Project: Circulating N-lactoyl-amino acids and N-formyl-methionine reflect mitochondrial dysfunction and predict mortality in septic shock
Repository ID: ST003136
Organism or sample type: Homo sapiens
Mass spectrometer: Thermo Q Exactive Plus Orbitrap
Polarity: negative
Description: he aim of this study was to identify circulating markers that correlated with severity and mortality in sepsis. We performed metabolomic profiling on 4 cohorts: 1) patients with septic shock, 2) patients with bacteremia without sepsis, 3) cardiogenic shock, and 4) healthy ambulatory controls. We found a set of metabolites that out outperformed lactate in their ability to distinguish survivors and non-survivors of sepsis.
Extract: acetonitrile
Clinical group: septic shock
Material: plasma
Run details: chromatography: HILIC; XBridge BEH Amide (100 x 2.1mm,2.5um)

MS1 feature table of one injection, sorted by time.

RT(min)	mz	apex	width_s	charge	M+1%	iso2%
3.89	329.088	8.1e5	7	1	17	-
3.89	300.182	3.3e5	5	-	-	-
3.89	263.150	8.7e4	5	-	-	-
3.91	87.045	8.9e5	6	-	-	-
3.91	696.220	6.2e5	8	1	35	-
3.91	298.166	2.8e5	5	-	-	-
3.91	262.987	2.4e5	7	-	-	-
3.91	251.129	2.1e5	7	-	-	-
3.91	317.114	1.5e5	6	-	-	-
3.91	169.834	1.4e5	12	-	-	-
3.91	241.145	1.4e5	12	-	-	-
3.91	189.034	1.3e5	6	-	-	-
3.91	480.214	1.2e5	6	-	-	-
3.91	203.093	1.1e5	10	-	-	-
3.91	839.263	1.1e5	7	-	-	-
3.91	227.129	1.1e5	11	-	-	-
3.91	189.041	8.4e4	7	-	-	-
3.91	255.114	7.8e4	9	-	-	-
3.91	366.036	7.2e4	5	-	-	-
3.91	113.036	6.0e4	11	-	-	-
3.93	201.054	1.3e6	9	1	6	30
3.93	225.063	6.4e5	6	-	-	-
3.93	132.013	4.4e5	9	-	-	-
3.93	233.103	3.8e5	10	-	-	-
3.93	525.271	3.7e5	7	1	32	-
3.93	229.145	2.9e5	6	-	-	-
3.93	254.017	2.0e5	14	-	-	-
3.93	159.066	1.8e5	6	-	-	-
3.93	337.057	1.2e5	7	-	-	-
3.93	167.837	1.1e5	12	-	-	-
3.93	213.052	8.6e4	5	-	-	-
3.93	171.832	7.9e4	9	-	-	-
3.93	754.178	7.8e4	5	-	-	-
3.95	129.019	1.2e6	9	1	4	-
3.95	261.088	9.6e5	9	1	14	-
3.95	99.046	6.6e5	6	-	-	-
3.95	321.148	6.2e5	6	1	17	33
3.95	207.008	3.4e5	6	-	-	-
3.95	184.062	2.7e5	7	-	-	-
3.95	156.030	2.1e5	6	1	19	-
3.95	509.039	2.0e5	5	-	-	-
3.95	325.081	1.6e5	9	-	-	-
3.95	327.118	1.4e5	6	-	-	-
3.95	173.039	9.9e4	6	-	-	-
3.95	355.104	9.8e4	6	-	-	-
3.95	143.035	9.6e4	6	-	-	-
3.95	173.004	8.0e4	12	-	-	-
3.95	262.076	6.8e4	5	-	-	-
3.95	235.073	6.5e4	6	-	-	-
3.95	191.073	6.5e4	6	-	-	-
3.95	130.957	6.3e4	9	-	-	-
3.95	330.029	6.3e4	5	-	-	-
3.97	172.098	7.1e5	5	-	-	-
3.97	285.171	4.0e5	6	-	-	-
3.97	330.138	3.1e5	6	1	18	-
3.97	236.056	1.9e5	7	-	-	-
3.97	196.038	1.2e5	6	-	-	-
3.97	198.955	7.6e4	10	-	-	-
3.97	116.072	6.9e4	6	-	-	-
3.97	203.067	6.5e4	7	-	-	-
3.97	185.046	6.0e4	5	-	-	-
3.99	131.071	8.4e5	6	-	-	-
3.99	606.188	5.5e5	6	1	28	-
3.99	232.976	4.9e5	6	-	-	-
3.99	341.088	1.0e5	6	-	-	-
3.99	330.919	7.2e4	9	-	-	-
3.99	228.028	6.1e4	5	-	-	-
4.02	387.109	3.1e5	6	-	-	-
4.02	247.046	2.7e5	6	1	13	-
4.02	637.176	2.0e5	5	-	-	-
4.02	329.114	1.8e5	13	-	-	-
4.02	178.018	1.8e5	5	-	-	-
4.02	124.002	1.8e5	17	-	-	-
4.02	194.906	1.6e5	11	-	-	-
4.02	162.839	1.4e5	10	-	-	-
4.02	223.040	1.2e5	6	-	-	-
4.02	119.017	1.1e5	22	-	-	-
4.02	214.066	1.1e5	7	-	-	-
4.02	279.023	7.5e4	5	-	-	-
4.02	106.041	6.4e4	10	-	-	-
4.04	273.107	7.6e5	5	2	31	-
4.04	230.997	6.3e5	6	-	-	-
4.04	215.068	3.0e5	11	-	-	-
4.04	307.991	2.8e5	5	-	-	-
4.04	245.114	2.5e5	6	-	-	-
4.04	447.260	2.3e5	7	-	-	-
4.04	164.039	1.9e5	5	-	-	-
4.04	631.241	1.9e5	6	-	-	-
4.04	182.032	1.5e5	7	-	-	-
4.04	185.022	7.3e4	9	-	-	-
4.04	171.078	6.1e4	7	-	-	-
4.06	539.250	9.4e5	6	1	30	-
4.06	116.051	3.8e5	5	-	-	-
4.06	217.052	3.1e5	7	-	-	-
4.06	319.000	2.3e5	8	-	-	-
4.06	263.094	1.4e5	5	-	-	-
4.06	204.080	1.1e5	5	-	-	-
4.06	92.026	7.9e4	12	-	-	-
4.06	118.918	7.0e4	6	-	-	-
4.08	288.986	8.9e5	14	-	-	-
4.08	261.041	8.5e5	6	-	-	-
4.08	327.652	6.3e5	6	-	-	-
4.08	239.059	4.9e5	6	-	-	-
4.08	327.109	3.3e5	6	-	-	-
4.08	263.038	3.2e5	6	-	-	-
4.08	282.989	3.1e5	8	-	-	-
4.08	243.018	3.0e5	5	-	-	-
4.08	147.030	2.5e5	14	-	-	-
4.08	443.156	2.4e5	5	-	-	-
4.08	241.057	2.0e5	5	-	-	-
4.08	320.997	1.9e5	6	-	-	-
4.08	263.081	1.4e5	4	-	-	-
4.09	131.035	1.1e6	12	-	-	-
4.09	87.045	1.0e6	5	-	-	-
4.09	277.074	8.9e5	8	-	-	-
4.09	227.104	8.4e5	6	-	-	-
4.09	270.975	7.4e5	13	-	-	-
4.09	129.019	6.9e5	6	-	-	-
4.09	215.079	5.0e5	8	-	-	-
4.09	397.088	4.7e5	5	-	-	-
4.09	192.998	3.0e5	8	-	-	-
4.09	235.045	2.8e5	10	-	-	-
4.09	357.067	2.7e5	10	-	-	-
4.09	277.015	2.5e5	5	-	-	-
4.09	269.979	2.2e5	10	-	-	-
4.09	445.083	2.1e5	5	-	-	-
4.09	208.935	1.9e5	14	-	-	-
4.09	283.030	1.4e5	7	-	-	-
4.11	193.062	8.2e5	9	-	-	-
4.11	260.082	6.9e5	5	-	-	-
4.11	343.067	4.6e5	9	-	-	-
4.11	114.024	4.1e5	12	-	-	-
4.11	243.968	4.1e5	6	-	-	-
4.11	365.121	4.0e5	5	-	-	-
4.11	361.223	3.7e5	6	-	-	-
4.11	186.958	3.6e5	9	-	-	-
4.11	358.077	3.6e5	9	-	-	-
4.11	276.077	3.3e5	5	-	-	-
4.11	192.066	3.0e5	12	-	-	-
4.11	220.065	2.9e5	5	-	-	-
4.11	153.042	2.6e5	6	-	-	-
4.11	72.009	2.4e5	15	-	-	-
4.11	283.012	2.3e5	8	-	-	-
4.11	397.200	2.3e5	3	-	-	-
4.13	257.035	5.1e5	6	-	-	-
4.13	275.114	4.9e5	5	-	-	-
4.13	217.012	3.5e5	10	-	-	-
4.13	413.145	2.9e5	10	-	-	-
4.13	88.569	2.8e5	8	-	-	-
4.13	222.031	2.6e5	5	-	-	-
4.15	160.040	1.2e6	14	-	-	-
4.15	204.030	8.6e5	13	-	-	-
4.15	337.057	6.7e5	5	-	-	-
4.15	309.086	6.0e5	5	-	-	-
4.15	627.375	4.9e5	8	-	-	-
4.15	253.093	4.7e5	7	-	-	-
4.15	271.626	4.1e5	6	-	-	-
4.15	146.061	3.9e5	7	-	-	-
4.15	163.061	3.7e5	10	-	-	-
4.15	176.002	2.8e5	8	-	-	-
4.15	925.720	2.8e5	10	-	-	-
4.15	164.002	2.6e5	7	-	-	-
4.15	287.990	2.4e5	14	-	-	-
4.15	328.152	2.3e5	12	-	-	-
4.17	158.082	9.0e5	8	-	-	-
4.17	182.066	7.7e5	8	-	-	-
4.17	296.043	6.4e5	7	-	-	-
4.17	589.303	3.1e5	7	-	-	-
4.17	433.127	3.0e5	6	-	-	-
4.17	125.001	2.7e5	9	-	-	-
4.17	98.949	2.1e5	37	-	-	-
4.17	298.990	1.7e5	8	-	-	-
4.19	224.022	1.1e6	9	-	-	-
4.19	274.093	7.3e5	6	-	-	-
4.19	204.048	7.1e5	10	-	-	-
4.19	146.983	5.0e5	13	-	-	-
4.19	144.045	4.2e5	9	-	-	-
4.19	222.012	3.6e5	8	-	-	-
4.19	187.126	2.4e5	13	-	-	-
4.19	202.068	1.5e5	6	-	-	-
4.21	155.002	8.6e5	60	-	-	-
4.21	154.062	7.2e5	6	-	-	-
4.21	313.057	1.9e5	16	-	-	-
4.23	177.034	1.1e6	6	-	-	-
4.23	171.027	8.8e5	20	-	-	-
4.23	217.065	4.3e5	6	-	-	-
4.23	383.192	2.8e5	6	-	-	-
4.23	342.111	1.8e5	6	-	-	-
4.23	215.104	1.5e5	7	-	-	-
4.23	116.018	1.3e5	5	-	-	-
4.23	353.161	1.1e5	9	-	-	-
4.25	146.046	5.8e5	3	-	-	-
4.25	261.088	5.4e5	6	-	-	-
4.25	286.062	5.1e5	5	-	-	-
4.25	339.166	4.6e5	5	-	-	-
4.25	99.009	4.5e5	3	-	-	-
4.25	173.057	4.1e5	6	-	-	-
4.25	92.038	2.9e5	7	-	-	-
4.25	288.090	2.9e5	6	-	-	-
4.25	167.013	2.9e5	5	-	-	-
